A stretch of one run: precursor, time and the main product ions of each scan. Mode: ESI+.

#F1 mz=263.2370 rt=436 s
#peak_mz|I(rel)
79.0554|83
81.0704|581
83.0860|291
91.0552|42
93.0713|178
95.0870|650
97.0657|44
97.1025|194
105.0708|86
107.0870|203
109.1027|539
111.0451|47
111.0817|42
119.0867|78
121.1012|341
123.1170|281
133.1031|160
135.1166|294
137.1340|162
147.1188|178
149.1326|316
151.1135|49
161.1347|218
163.1502|186
165.1652|72
173.0826|145
175.1496|50
181.1617|42
203.1825|57
241.1141|72
245.1051|52
245.2261|502
246.2322|76
247.2451|82
259.1248|43
263.2410|999

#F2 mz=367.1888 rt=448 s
#peak_mz|I(rel)
116.9722|487
116.9858|237
131.0019|236
140.0020|178
143.0015|86
145.0177|257
157.0176|166
158.9950|315
170.9964|129
173.0106|687
174.9925|839
175.0081|187
176.9883|257
177.0079|655
179.0030|158
181.0550|216
185.0122|150
187.0290|167
189.0056|855
191.0041|234
191.0237|190
199.0282|149
200.2386|89
203.0246|237
285.1746|112
303.1472|999
303.1880|182
304.1533|176
305.1476|303
321.1565|955
322.1635|193
323.1591|386
327.2294|606
339.1676|452
341.1686|88
344.1770|92

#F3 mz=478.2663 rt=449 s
#peak_mz|I(rel)
78.9016|46
80.9489|70
84.0240|54
84.9747|46
86.0451|51
90.9775|80
91.0585|76
140.0697|88
144.1327|63
155.0724|596
167.0573|118
173.0831|103
173.7952|59
200.2400|91
201.1295|63
223.0634|695
225.0467|489
237.0320|65
283.0320|80
285.0122|81
297.0867|99
299.0614|999
343.2216|712
344.2307|78
355.0755|123
411.1691|223
415.1391|239
433.2055|513

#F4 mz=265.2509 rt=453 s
#peak_mz|I(rel)
79.0552|83
81.0712|893
83.0869|574
85.1025|369
89.0609|59
93.0713|312
95.0860|999
96.0900|56
97.0658|91
97.1016|692
98.9856|213
99.0816|95
107.0858|398
109.1014|696
110.0979|58
111.1183|245
121.1016|447
123.1171|400
124.1132|60
131.0354|92
135.1187|404
137.1340|256
138.1287|99
149.1343|300
151.1501|75
152.1448|93
163.1492|158
166.1614|210
177.1662|241
180.1773|238
194.1925|104
197.1355|61
208.2079|65
220.9088|62
247.2420|560
248.2479|99

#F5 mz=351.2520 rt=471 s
#peak_mz|I(rel)
80.9488|108
81.0710|110
83.0866|71
89.0610|96
92.0834|52
95.0867|91
97.0684|51
97.1023|93
109.1025|110
135.1178|73
151.0977|166
155.0719|82
184.0739|104
217.1103|73
230.1432|76
264.2737|59
287.2378|49
305.2148|85
305.2484|183
306.9099|102
342.0815|53
351.2563|999

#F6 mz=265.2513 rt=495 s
#peak_mz|I(rel)
79.0554|102
81.0712|655
83.0861|561
85.0664|56
85.0980|70
85.1017|342
93.0711|219
95.0860|999
97.0657|73
97.0960|76
97.1027|511
98.9846|372
99.0813|67
107.0869|281
109.1015|620
111.0815|68
111.1111|56
111.1182|237
121.1027|287
122.1054|54
123.1184|261
135.1184|351
137.1343|85
138.1282|53
149.1344|264
163.1495|72
166.1601|117
177.1662|92
180.1768|77
183.1175|67
192.9144|69
194.1920|70
202.8970|70
220.9058|388
247.2460|268
248.2474|81

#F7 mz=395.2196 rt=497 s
#peak_mz|I(rel)
116.9720|313
116.9846|218
131.0001|214
143.0001|127
145.0157|205
157.0157|128
158.9950|322
167.0389|126
170.9950|147
173.0106|577
174.9923|768
175.0078|185
176.9882|215
177.0080|435
179.0009|123
181.0546|150
185.0108|209
187.0289|193
189.0056|793
191.0038|237
191.0241|219
195.0706|150
199.0293|197
203.0211|267
209.0864|189
213.0427|100
313.1668|242
315.1675|89
331.1773|999
332.1803|213
333.1726|372
349.1885|820
350.1909|197
351.1830|278
367.1986|243
369.1947|88

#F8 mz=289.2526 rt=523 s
#peak_mz|I(rel)
81.0713|396
83.0869|170
93.0713|120
95.0860|412
105.0710|101
107.0871|294
109.1014|387
119.0871|214
121.1014|250
123.1184|271
133.1029|160
135.1170|203
137.1340|179
139.1134|173
147.1188|197
149.1323|288
153.1296|129
158.1199|173
161.1349|181
163.1504|306
165.1287|67
173.1348|133
175.1508|181
177.1664|130
187.1504|159
189.1660|154
201.1666|173
215.1796|249
229.1973|129
231.2141|134
243.2153|78
245.2309|134
271.2137|79
271.2416|999
272.2457|257
273.2612|112

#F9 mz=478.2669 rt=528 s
#peak_mz|I(rel)
91.1000|42
98.9845|999
135.1487|38
154.1988|42
155.0723|337
173.0829|65
200.2393|88
242.2874|75
245.0961|42
251.7392|45
323.7646|49
326.1736|42
433.2063|306

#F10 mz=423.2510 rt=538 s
#peak_mz|I(rel)
89.0611|185
116.9722|365
116.9861|221
131.0002|161
133.0864|116
145.0157|240
157.0159|117
158.9949|331
170.9948|184
173.0107|500
174.9924|842
175.0080|173
176.9882|233
177.0080|473
179.0033|132
181.0519|211
185.0109|243
187.0290|291
189.0055|999
191.0037|294
191.0239|237
195.0679|222
199.0264|208
203.0242|311
205.0196|123
213.0419|122
237.1144|120
341.1988|268
343.1927|111
359.2085|989
360.2115|270
361.2039|339
377.2199|678
378.2220|204
379.2154|242
395.2293|172

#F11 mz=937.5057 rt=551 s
#peak_mz|I(rel)
87.0452|34
89.0603|145
95.0173|93
103.0757|999
104.0801|34
133.0869|37
147.0483|35
147.0915|32
147.1036|173
167.0574|22
225.0438|21
299.0657|77

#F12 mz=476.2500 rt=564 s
#peak_mz|I(rel)
87.0931|55
98.9853|113
126.1043|73
155.0702|835
173.0831|248
184.8903|72
200.2371|999
201.2434|244
217.1095|240
291.1172|92
346.9833|52
347.1827|244
389.1836|209
391.9717|60
398.3380|70
421.9445|59
433.2053|677
434.2177|82

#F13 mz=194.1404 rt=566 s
#peak_mz|I(rel)
83.0617|285
84.0814|153
85.0765|399
89.0612|146
95.0608|230
97.0764|430
98.0716|223
108.0571|145
109.0763|447
110.0716|558
111.0808|185
111.0919|999
112.0872|890
113.1077|204
114.1027|360
122.0728|182
123.0680|249
124.0870|313
125.0838|219
125.1071|137
126.1027|216
135.0442|537
136.0869|753
137.0838|161
137.1090|337
138.1026|444
149.0842|369
150.1024|314
151.0997|550
152.1201|392
153.1154|852
155.1294|168
177.1135|440
178.1362|217
179.1317|278
194.1429|965

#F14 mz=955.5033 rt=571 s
#peak_mz|I(rel)
87.0452|22
89.0603|130
91.0588|51
95.0174|75
103.0757|999
104.0802|56
133.0876|57
147.0491|69
147.1016|165
225.0430|77
285.0129|21

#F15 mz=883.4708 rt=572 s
#peak_mz|I(rel)
87.0452|29
89.0603|114
91.0586|60
95.0165|88
103.0757|999
104.0800|45
133.0876|65
147.0489|85
147.1016|192
225.0463|55
227.0242|21
299.0662|51
359.0359|22
447.3517|22

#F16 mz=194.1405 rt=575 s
#peak_mz|I(rel)
83.0609|359
84.0822|162
85.0765|424
89.0612|163
95.0608|242
97.0765|468
98.0717|235
108.0572|157
109.0763|562
110.0716|716
111.0674|151
111.0804|212
111.0919|853
112.0873|917
114.1028|317
122.0729|185
123.0681|298
124.0885|407
125.0837|220
126.1026|243
135.0441|352
136.0869|999
137.0835|146
137.1090|387
138.1025|407
149.0841|361
150.1046|341
151.0997|563
152.0946|163
152.1202|387
153.0793|153
153.1154|737
177.1159|473
178.1366|205
179.1316|262
194.1429|981

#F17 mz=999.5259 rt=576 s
#peak_mz|I(rel)
87.0454|47
89.0602|126
91.0588|46
95.0163|63
103.0757|999
104.0802|45
133.0877|77
147.0474|77
147.1035|158
225.0460|44
285.0121|34
299.0637|27
447.3532|35

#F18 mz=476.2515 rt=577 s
#peak_mz|I(rel)
96.0268|46
98.9852|53
145.1536|51
155.0723|999
156.0779|47
173.0828|185
200.2371|868
201.2429|107
217.1091|83
433.2155|570
434.2163|69

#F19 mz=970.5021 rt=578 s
#peak_mz|I(rel)
87.0454|41
89.0553|20
89.0611|133
91.0584|39
95.0163|98
103.0757|999
104.0801|67
117.0924|21
133.0874|66
147.0491|64
147.1014|217
167.0570|21
225.0465|56
227.0241|21
447.3523|40

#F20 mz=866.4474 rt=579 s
#peak_mz|I(rel)
89.0602|113
91.0584|47
95.0172|73
103.0757|999
104.0803|51
133.0878|80
147.0474|79
147.1035|185
167.0569|22
225.0463|49
299.0656|50

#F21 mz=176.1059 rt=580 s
#peak_mz|I(rel)
81.0452|28
82.0531|284
83.0609|47
93.0452|80
94.0530|163
95.0608|215
96.0690|35
97.0765|36
107.0606|33
108.0564|31
108.0685|83
109.0399|24
109.0766|40
110.0715|66
120.0557|64
122.0714|64
134.0713|570
135.0671|127
135.0791|999
136.0743|76
136.0862|146
137.0822|66
137.0946|33
148.0868|39
149.0824|54
150.1024|34
153.0894|60
160.0868|26
161.0819|80
176.1059|549

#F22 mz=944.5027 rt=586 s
#peak_mz|I(rel)
87.0454|49
89.0602|134
91.0588|42
95.0174|98
103.0757|999
104.0804|59
117.0923|29
133.0862|76
145.0697|37
147.0471|70
147.1016|215
195.0531|36
225.0425|59
299.0619|54
359.0305|22
447.3569|34

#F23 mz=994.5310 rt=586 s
#peak_mz|I(rel)
87.0454|42
89.0611|103
91.0579|55
95.0164|80
103.0757|999
104.0790|62
117.0923|26
133.0879|65
147.0472|82
147.1015|193
225.0426|58
227.0251|27
299.0670|45
359.0345|31

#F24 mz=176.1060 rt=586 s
#peak_mz|I(rel)
81.0453|24
82.0531|314
83.0609|43
93.0452|87
94.0530|143
95.0608|220
96.0690|27
97.0764|31
107.0606|26
108.0564|33
108.0685|87
109.0399|23
109.0767|41
110.0716|53
120.0557|55
122.0715|55
134.0713|526
135.0791|999
136.0742|66
136.0858|128
137.0821|56
137.0945|31
148.0868|32
149.0822|42
150.1025|25
153.0895|69
160.0867|28
161.0819|84
176.1057|610

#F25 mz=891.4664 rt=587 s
#peak_mz|I(rel)
87.0453|41
89.0611|116
91.0588|51
95.0163|75
103.0757|999
104.0803|60
133.0877|66
147.0470|75
147.1014|187
189.0967|21
225.0431|74
227.0236|30
299.0670|59
300.0669|21

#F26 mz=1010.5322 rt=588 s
#peak_mz|I(rel)
87.0454|41
89.0602|126
91.0587|41
95.0174|75
103.0757|999
104.0790|59
117.0922|30
133.0860|68
147.0491|69
147.1016|194
167.0574|29
225.0426|74
299.0674|48
447.3560|34

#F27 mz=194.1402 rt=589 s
#peak_mz|I(rel)
83.0609|425
84.0814|171
85.0765|459
89.0602|167
95.0608|313
97.0765|511
98.0727|256
108.0560|188
109.0763|493
110.0716|779
111.0808|192
111.0919|904
112.0872|999
114.1029|267
122.0715|246
123.0680|269
123.0934|194
124.0871|337
125.0837|174
126.1027|221
134.0729|179
136.0869|941
137.0835|164
137.1090|320
138.1026|440
149.0841|528
150.0661|189
150.1025|421
151.0996|535
152.0947|195
152.1202|499
153.1154|708
177.1132|635
178.1364|240
179.1317|251
194.1430|969

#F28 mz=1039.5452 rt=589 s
#peak_mz|I(rel)
87.0453|33
89.0603|112
95.0173|70
103.0757|999
104.0790|72
133.0877|53
147.0474|66
147.1014|219
225.0459|49
299.0666|37
447.3538|30

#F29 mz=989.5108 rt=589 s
#peak_mz|I(rel)
87.0455|39
89.0602|111
91.0587|33
95.0173|66
103.0757|999
104.0802|63
117.0927|32
133.0859|69
147.0473|69
147.1014|210
225.0461|42
299.0668|43
447.3561|30

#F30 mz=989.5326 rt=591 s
#peak_mz|I(rel)
87.0454|50
89.0602|136
91.0587|50
95.0173|82
103.0757|999
104.0803|56
133.0878|45
147.0475|70
147.1035|198
225.0429|78
299.0661|41

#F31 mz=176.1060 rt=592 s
#peak_mz|I(rel)
81.0453|23
82.0531|289
83.0609|41
93.0452|73
94.0530|145
95.0608|199
96.0690|28
97.0765|29
107.0606|29
108.0565|26
108.0685|86
109.0398|28
109.0768|37
110.0715|50
120.0557|60
122.0714|48
134.0713|542
135.0791|999
136.0741|69
136.0858|127
137.0820|55
137.0944|32
148.0868|30
149.0821|41
150.1023|22
153.0894|64
160.0866|27
161.0819|84
176.1057|555

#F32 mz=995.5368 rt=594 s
#peak_mz|I(rel)
87.0450|23
89.0602|101
91.0589|47
95.0174|71
103.0757|999
104.0799|32
133.0877|68
147.0491|68
147.1034|184
167.0575|35
225.0426|65
227.0237|26
299.0667|43

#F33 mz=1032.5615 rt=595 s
#peak_mz|I(rel)
87.0453|43
89.0611|110
91.0585|32
95.0164|78
103.0757|999
104.0802|56
117.0922|34
133.0876|55
147.0491|73
147.1015|181
225.0463|56
299.0664|38
344.9809|21

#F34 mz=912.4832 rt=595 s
#peak_mz|I(rel)
87.0449|32
89.0602|153
91.0586|51
95.0174|63
103.0757|999
104.0804|63
117.0923|37
133.0877|61
145.0688|33
147.0472|86
147.1014|199
195.0535|39
225.0428|78
285.0139|24
299.0663|54
359.0326|20

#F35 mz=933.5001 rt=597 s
#peak_mz|I(rel)
87.0454|39
89.0602|128
91.0589|43
95.0164|102
103.0757|999
104.0792|61
133.0877|52
147.0491|79
147.1014|184
167.0574|35
195.0531|29
225.0432|67
227.0236|25
270.3150|133
271.3233|30
299.0622|56
359.0344|39
447.3558|37

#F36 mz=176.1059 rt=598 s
#peak_mz|I(rel)
81.0453|23
82.0531|279
83.0609|37
93.0452|70
94.0530|124
95.0608|185
96.0689|28
97.0764|31
107.0607|25
108.0564|25
108.0685|70
109.0399|23
109.0766|36
110.0716|47
120.0557|57
122.0714|47
134.0713|480
135.0791|999
136.0740|58
136.0857|121
137.0820|53
137.0944|28
148.0867|28
149.0821|38
150.1024|27
153.0895|70
160.0865|27
161.0820|80
176.1057|627

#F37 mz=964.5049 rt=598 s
#peak_mz|I(rel)
87.0454|41
89.0603|122
91.0588|51
95.0173|79
103.0757|999
104.0802|53
117.0921|31
133.0878|54
145.0698|36
147.0491|88
147.1035|184
167.0576|36
225.0428|55
227.0254|32
285.0131|28
299.0616|57

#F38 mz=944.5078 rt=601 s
#peak_mz|I(rel)
87.0455|43
89.0602|130
91.0587|57
95.0163|74
103.0757|999
104.0801|48
133.0876|62
147.0470|75
147.1016|191
169.0370|20
225.0466|62
299.0670|48
359.0322|21

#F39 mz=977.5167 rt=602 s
#peak_mz|I(rel)
87.0454|32
89.0602|132
91.0580|65
95.0163|70
103.0757|999
104.0804|54
133.0876|70
145.0689|22
147.0473|95
147.1016|197
167.0573|34
225.0465|56
227.0255|30
285.0142|29
299.0662|45
359.0333|29

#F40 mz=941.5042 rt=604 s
#peak_mz|I(rel)
87.0452|24
89.0602|153
91.0582|26
95.0174|61
103.0757|999
104.0802|58
115.0765|22
117.0927|24
133.0875|73
147.0490|65
147.1036|167
195.0518|22
225.0462|84
227.0237|34
285.0129|22
299.0656|47

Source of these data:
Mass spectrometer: Q Exactive
Study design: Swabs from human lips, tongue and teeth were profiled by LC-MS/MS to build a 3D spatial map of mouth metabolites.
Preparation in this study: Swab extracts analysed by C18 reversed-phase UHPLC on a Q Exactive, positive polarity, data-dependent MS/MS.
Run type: standard
Method: C18 RP-UHPLC, Q Exactive, positive mode
Title: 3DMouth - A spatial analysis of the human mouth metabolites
